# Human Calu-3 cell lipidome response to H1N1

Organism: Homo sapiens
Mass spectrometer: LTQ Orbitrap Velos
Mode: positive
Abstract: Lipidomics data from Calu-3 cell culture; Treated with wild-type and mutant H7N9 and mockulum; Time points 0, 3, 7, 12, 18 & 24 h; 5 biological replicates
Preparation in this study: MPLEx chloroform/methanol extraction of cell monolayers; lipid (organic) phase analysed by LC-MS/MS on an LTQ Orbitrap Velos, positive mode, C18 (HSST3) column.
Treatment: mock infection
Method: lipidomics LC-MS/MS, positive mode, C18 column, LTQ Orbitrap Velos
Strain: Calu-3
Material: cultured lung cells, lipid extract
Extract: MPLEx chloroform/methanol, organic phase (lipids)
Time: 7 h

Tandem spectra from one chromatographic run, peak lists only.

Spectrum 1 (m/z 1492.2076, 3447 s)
720.631 12
734.708 2
745.969 6
746.637 100
747.637 5
760.649 19
772.565 16
786.701 3
831.679 2
929.692 9
1433.189 4

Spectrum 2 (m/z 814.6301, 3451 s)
184.058 100
185.036 12
369.308 4
454.245 3
528.341 3
550.305 4
629.688 14
726.621 4
736.044 2
755.627 10

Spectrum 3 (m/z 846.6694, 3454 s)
184.034 21
364.398 2
564.574 5
607.871 3
641.806 6
663.776 15
705.730 31
723.661 3
731.878 2
748.817 4
759.688 5
786.649 26
787.659 100
827.783 3

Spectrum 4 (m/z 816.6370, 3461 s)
184.135 100
185.038 7
186.066 3
279.149 7
343.215 2
456.471 7
469.481 3
487.057 2
506.421 6
605.459 6
680.323 22
693.464 9
757.724 17
773.638 24
788.299 2
798.686 5
799.569 18

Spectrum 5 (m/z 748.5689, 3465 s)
184.025 54
185.041 12
185.982 4
605.621 9
606.618 17
607.584 100
608.293 4

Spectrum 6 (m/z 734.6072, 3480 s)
183.992 100
184.955 7
294.280 7
589.585 11
611.580 18
636.563 2

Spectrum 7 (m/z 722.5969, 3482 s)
184.073 100
185.077 24
186.077 10

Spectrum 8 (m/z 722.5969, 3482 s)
184.112 100
239.296 9
279.282 42
294.365 32
344.181 6
401.677 22
402.294 24
471.264 15
533.617 43
540.327 58
577.603 20
598.542 74
599.446 23
665.749 12
679.888 42

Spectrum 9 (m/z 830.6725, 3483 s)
184.066 100
198.080 14
263.229 8
309.286 23
310.370 52
311.283 35
487.291 15
489.374 16
490.313 29
491.334 12
492.448 28
506.970 12
541.688 10
645.723 42
647.575 10
708.296 13
717.339 12
743.731 12
771.503 37
787.593 9
812.733 17
830.670 100

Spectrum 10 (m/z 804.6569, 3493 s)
198.088 10
359.173 7
386.404 14
387.307 13
392.326 100
413.106 47
418.304 72
420.341 10
465.501 20
481.413 7
490.270 6
504.334 18
520.175 15
535.412 8
563.656 7
647.963 16
706.762 12
745.525 6
760.597 10
782.777 14
786.938 10
793.514 22

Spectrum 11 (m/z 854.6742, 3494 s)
184.079 25
476.676 4
481.119 10
492.685 10
514.264 15
516.244 4
523.588 27
524.265 3
542.610 4
544.425 9
611.847 5
669.724 13
670.638 14
671.574 13
756.795 12
795.590 100
796.532 32
824.784 6
828.454 12
836.903 21
840.071 2
842.370 6

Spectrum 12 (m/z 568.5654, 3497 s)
287.061 13
337.987 4
359.689 6
427.145 9
512.455 4
540.253 20
550.628 39
553.042 8
568.561 100

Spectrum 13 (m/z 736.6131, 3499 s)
166.080 11
184.111 100
185.140 22
289.336 20
294.218 10
331.033 3
465.455 7
468.341 17
493.483 5
518.670 6
589.702 49
590.748 58
611.613 78
612.567 100
638.524 14
655.846 4
693.542 13
718.215 13

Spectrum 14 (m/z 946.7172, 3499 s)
363.962 44
492.685 51
519.454 33
543.357 22
639.838 30
640.613 100
641.238 80
666.371 28
676.520 19
756.807 59
763.046 74
786.480 36
811.752 56
886.654 46
887.673 92
889.630 61
928.213 89
943.142 57

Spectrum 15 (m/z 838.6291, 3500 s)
184.090 31
186.121 2
492.331 3
514.296 5
548.289 4
569.439 3
633.730 2
655.676 11
656.583 4
658.768 2
714.817 3
778.685 28
779.606 100
780.700 4
783.798 3
816.878 2
819.333 2
820.922 5

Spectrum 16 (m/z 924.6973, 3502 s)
299.150 33
567.664 22
630.716 78
641.125 37
682.519 15
725.036 14
751.531 19
756.426 13
784.099 53
812.576 15
844.158 17
864.564 100
865.631 56
880.960 36
896.715 65
906.266 27

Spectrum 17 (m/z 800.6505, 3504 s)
184.077 100
185.082 41
383.787 19
414.826 20
516.260 26
544.259 19
548.477 53
659.744 53
660.461 94
662.201 30
700.526 26
756.850 41
765.955 77
783.648 62

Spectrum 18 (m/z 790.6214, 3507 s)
184.061 100
185.048 28
186.040 12
605.624 4
731.640 5
747.639 3

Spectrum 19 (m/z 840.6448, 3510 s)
183.940 100
185.097 3
440.423 5
478.442 5
492.407 2
529.271 4
530.746 4
540.299 3
556.424 4
576.508 3
655.593 5
703.431 3
717.428 11
730.149 5
776.947 4
781.659 16
784.775 5
797.468 2
822.662 5

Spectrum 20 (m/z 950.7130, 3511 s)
338.102 38
361.997 38
479.401 35
583.277 47
612.771 44
624.409 60
651.936 81
724.762 84
768.795 85
801.452 54
813.175 65
822.281 35
827.968 28
831.480 42
855.804 46
891.659 63
894.996 34
908.220 31
915.427 90
919.128 71
930.658 35
932.151 100

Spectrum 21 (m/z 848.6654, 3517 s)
184.006 100
421.436 2
484.449 2
502.296 2
641.764 3
665.782 7
707.722 50
750.844 3
761.547 4
788.920 3
789.617 17
830.142 4

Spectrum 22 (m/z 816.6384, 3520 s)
183.980 100
185.001 26
186.046 10
718.622 3
757.580 19
773.675 2

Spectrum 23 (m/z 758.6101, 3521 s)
177.021 2
184.090 100
504.496 4
612.620 3
613.763 3
635.609 8
660.608 4
661.611 4
699.522 6

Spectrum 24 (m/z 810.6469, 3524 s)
125.000 2
146.982 24
184.073 100
605.550 9
627.531 16
751.523 5

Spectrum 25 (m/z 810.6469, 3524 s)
184.064 5
627.651 13
628.880 2
629.702 10
630.676 38
631.616 2
632.714 5
646.723 2
647.792 3
648.696 14
649.553 2
751.590 100

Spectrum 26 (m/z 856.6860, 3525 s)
184.100 100
306.068 24
423.862 15
476.474 25
478.768 25
479.471 28
490.450 15
492.596 20
500.542 23
551.350 36
554.124 21
573.389 14
643.380 42
673.837 24
715.760 24
772.416 16
784.677 25
794.730 13
797.597 78
810.673 15
811.948 20
839.057 16

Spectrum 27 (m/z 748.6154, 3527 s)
184.026 100
185.015 28
186.023 9
364.374 4
563.635 9
605.693 4
606.584 6
607.632 40

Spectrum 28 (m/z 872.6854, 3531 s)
184.098 15
464.422 24
490.512 10
504.750 5
526.302 3
548.470 3
563.634 5
612.641 3
635.714 3
687.802 8
688.600 5
689.637 5
730.767 3
731.634 15
774.620 4
785.409 3
809.806 6
812.730 8
813.717 100
829.694 9
838.019 4
855.116 14

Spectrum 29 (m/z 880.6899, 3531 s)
184.164 15
305.262 5
476.418 5
489.330 4
490.497 8
492.470 8
577.690 6
598.434 6
612.712 4
660.868 5
678.517 5
695.640 11
696.523 4
697.530 14
707.835 4
793.656 22
798.714 12
820.622 7
821.734 100
852.883 4
857.530 5
862.786 17

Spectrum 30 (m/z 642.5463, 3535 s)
189.075 13
203.164 10
268.208 10
285.314 11
307.373 12
314.282 8
325.233 6
339.318 15
355.432 9
373.421 19
374.313 17
377.351 7
511.501 12
516.487 24
544.206 21
556.375 8
563.464 10
589.831 13
590.575 6
606.667 34
624.488 100
625.380 11

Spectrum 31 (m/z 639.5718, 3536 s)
219.263 3
283.221 100
284.198 54
297.125 4
299.351 2
307.254 39
311.297 69
312.275 92
327.217 3
328.259 7
347.734 5
356.180 4
357.432 5
415.388 4
426.353 4
445.422 5
451.446 5
537.702 3
565.732 4
583.401 4
613.204 2
621.688 11

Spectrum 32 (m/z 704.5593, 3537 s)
165.177 3
255.124 2
377.203 5
392.087 11
392.733 5
415.118 3
529.280 1
593.472 4
606.838 11
704.564 100

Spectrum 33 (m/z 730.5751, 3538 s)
184.000 14
207.198 3
294.173 10
339.143 5
364.304 58
367.398 12
377.200 5
392.324 15
434.431 4
462.328 5
500.708 3
571.540 5
574.838 5
589.741 7
607.619 27
631.417 6
671.761 5
672.589 4
686.337 7
702.098 6
712.594 31
730.565 100

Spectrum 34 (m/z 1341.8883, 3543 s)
451.285 20
731.522 37
779.510 22
782.542 53
800.156 38
877.893 29
942.734 42
960.758 44
997.617 42
1012.784 66
1046.739 19
1160.777 70
1218.975 48
1245.139 52
1267.557 50
1282.945 51
1283.836 28
1288.145 35
1297.137 34
1310.107 37
1323.886 100
1326.318 22

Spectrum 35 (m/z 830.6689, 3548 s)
365.445 45
385.186 44
404.136 13
446.311 21
490.349 50
599.734 17
636.913 82
706.614 100
771.710 62
786.350 96
796.793 89
826.240 14

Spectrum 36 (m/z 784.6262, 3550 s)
150.936 2
184.068 34
440.503 3
488.452 3
504.535 4
506.201 3
508.613 3
551.789 4
601.621 2
603.782 4
604.761 11
620.619 2
657.062 3
660.615 2
664.938 4
686.713 9
723.298 3
724.790 7
725.569 100
726.367 2
754.839 10

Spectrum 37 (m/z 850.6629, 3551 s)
184.091 100
185.116 4
481.236 3
508.355 4
572.530 3
596.362 4
665.783 4
666.656 4
667.648 83
668.640 21
705.708 4
709.748 8
752.652 11
753.505 7
764.354 5
790.643 4
791.588 32
805.109 5
824.082 6
832.256 4
833.053 10
841.602 4

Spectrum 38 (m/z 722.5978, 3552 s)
184.014 100
184.989 36
186.077 7
483.529 4
573.570 2
577.659 12
578.730 2
598.595 3
599.681 16
646.430 3
660.604 4
686.579 3
705.578 3
722.608 48

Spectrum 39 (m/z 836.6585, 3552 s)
184.071 29
653.679 29
776.599 2
777.555 100
778.466 3

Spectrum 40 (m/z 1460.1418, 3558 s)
339.303 8
364.289 11
367.348 5
392.389 20
589.742 22
730.608 100
952.810 8
980.828 14
1210.239 2
1319.649 2

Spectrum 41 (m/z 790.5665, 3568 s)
184.023 100
185.107 29
186.092 7
605.789 19
649.433 3
656.186 2
667.313 2
731.663 25
747.541 10

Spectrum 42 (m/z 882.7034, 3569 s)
304.996 27
306.095 19
464.448 23
478.405 100
479.350 11
490.322 19
492.476 41
504.412 23
551.638 12
577.560 9
599.624 12
600.478 13
615.552 18
697.796 12
699.459 21
787.703 8
822.691 47
823.639 71
824.605 13
864.390 12
865.156 9
866.497 14

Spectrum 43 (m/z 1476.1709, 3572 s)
364.267 3
392.393 12
589.854 7
605.615 100
610.952 3
692.589 4
730.579 28
732.721 5
743.427 6
746.664 88
747.517 6
770.562 3
772.673 16
773.600 6
956.823 8
968.706 4
995.895 3
996.889 12
998.169 5
1415.302 7
1416.093 5
1417.448 4

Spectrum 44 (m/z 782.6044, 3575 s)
95.085 3
97.101 2
109.101 3
121.101 3
146.982 81
184.073 100
264.268 3
358.311 4
389.304 5
390.308 8
391.310 5
577.559 35
599.481 5
599.548 14
641.589 10
723.528 59
743.218 2
782.601 6

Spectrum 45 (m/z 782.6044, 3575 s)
577.608 6
599.643 5
602.729 20
620.729 5
641.630 13
723.560 100
764.624 3

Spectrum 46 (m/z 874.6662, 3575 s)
183.979 100
490.447 3
492.487 10
564.543 6
691.628 7
713.117 2
733.833 3
787.706 3
814.706 26
815.693 41

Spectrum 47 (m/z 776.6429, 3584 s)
183.996 100
185.071 25
186.027 10
591.685 4
652.676 17

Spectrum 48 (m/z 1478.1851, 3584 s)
394.463 8
605.707 6
606.593 17
664.967 5
706.681 29
718.714 7
720.576 15
731.681 12
732.575 33
733.188 8
746.785 36
747.647 8
748.755 100
760.721 26
772.792 17
773.656 8
774.745 12
786.811 6
952.778 6
997.906 8
1077.708 11
1337.058 6

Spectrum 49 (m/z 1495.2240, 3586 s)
746.679 12
747.698 14
748.677 100
749.634 19
750.715 3
760.725 3
761.710 3
762.678 17
763.676 2
930.765 2
931.717 8
1437.191 4

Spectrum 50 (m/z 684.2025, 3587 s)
147.065 3
149.045 33
167.055 6
207.032 4
221.084 42
223.064 6
225.043 32
239.095 17
266.999 4
281.051 15
285.009 21
295.103 3
299.061 16
341.017 73
355.070 65
359.028 100
400.984 13
415.037 3
418.995 6
429.088 39
475.003 6
489.055 3

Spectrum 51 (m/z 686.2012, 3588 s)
149.045 70
221.084 62
222.085 15
223.079 22
225.043 53
239.095 27
281.050 17
285.009 32
287.007 18
299.061 19
341.017 60
342.017 42
343.015 76
355.070 54
356.070 34
357.067 62
359.028 97
360.028 53
361.026 100
402.982 17
429.088 19
431.087 40

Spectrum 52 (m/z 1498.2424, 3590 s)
748.691 84
749.666 100
750.661 24
762.639 13
763.674 16
764.686 4
931.752 6
932.746 9
933.804 3
1438.192 4
1439.272 3

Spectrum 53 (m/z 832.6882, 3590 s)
146.982 4
184.073 100
185.077 8

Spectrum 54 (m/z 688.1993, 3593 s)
149.045 50
151.041 21
221.084 45
223.080 27
225.042 38
227.039 25
287.006 25
341.017 24
342.018 26
343.015 74
344.015 28
345.014 29
355.069 23
356.071 22
357.067 55
358.067 28
359.031 35
360.028 35
361.026 100
362.027 41
363.023 43
431.086 28

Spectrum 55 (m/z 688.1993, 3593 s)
151.171 26
207.042 44
357.044 76
430.233 20
432.107 23
434.364 90
629.229 17
656.135 39
670.935 100
674.737 23

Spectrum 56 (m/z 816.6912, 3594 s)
125.000 8
184.073 100
185.077 27
186.078 15

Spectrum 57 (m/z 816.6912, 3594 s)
184.000 100
185.031 23
186.040 12
631.613 4
633.637 3
693.607 2
718.656 4
757.585 47
759.683 4
773.515 11
798.180 3
798.821 22
807.148 4

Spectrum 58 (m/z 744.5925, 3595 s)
183.984 100
405.014 18
426.991 5
462.281 5
502.290 6
504.422 8
585.103 3
620.994 5
684.759 22
700.366 5
701.535 10
726.846 20

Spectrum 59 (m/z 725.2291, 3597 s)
225.972 8
271.164 29
347.316 14
403.180 11
541.355 11
578.858 26
579.606 39
599.655 5
600.660 100
601.601 7
611.018 9
666.538 19

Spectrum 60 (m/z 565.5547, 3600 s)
127.161 26
151.114 8
155.113 23
165.207 13
169.198 23
183.167 26
226.223 9
239.111 6
247.079 5
253.233 25
281.321 11
291.362 29
297.334 21
309.191 100
309.805 6
342.908 5
353.986 6
453.380 6
477.006 5
521.269 8
523.586 4
551.235 7

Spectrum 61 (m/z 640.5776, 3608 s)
255.298 5
283.288 40
284.251 31
285.268 10
311.379 24
313.369 20
335.418 11
336.417 6
337.262 4
339.369 17
340.269 28
341.311 21
358.410 5
369.313 5
457.253 4
566.697 4
571.067 4
602.482 4
604.832 5
605.658 51
622.681 100
623.646 48

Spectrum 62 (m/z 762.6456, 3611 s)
184.050 100
185.182 8
266.264 9
293.708 10
294.311 89
307.143 12
323.284 79
324.312 7
353.025 9
360.402 7
373.016 15
392.227 8
404.316 7
456.189 11
468.494 12
476.534 14
530.609 10
617.639 11
618.275 11
638.549 15
639.749 32
745.791 8

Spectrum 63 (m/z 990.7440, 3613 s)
388.037 12
389.084 6
390.138 8
392.425 6
425.059 9
426.042 38
609.501 6
648.711 17
671.206 8
674.295 11
810.650 11
818.627 6
819.235 7
915.069 7
930.594 10
931.614 14
932.614 18
935.057 12
955.873 6
962.930 11
972.880 100
973.727 18
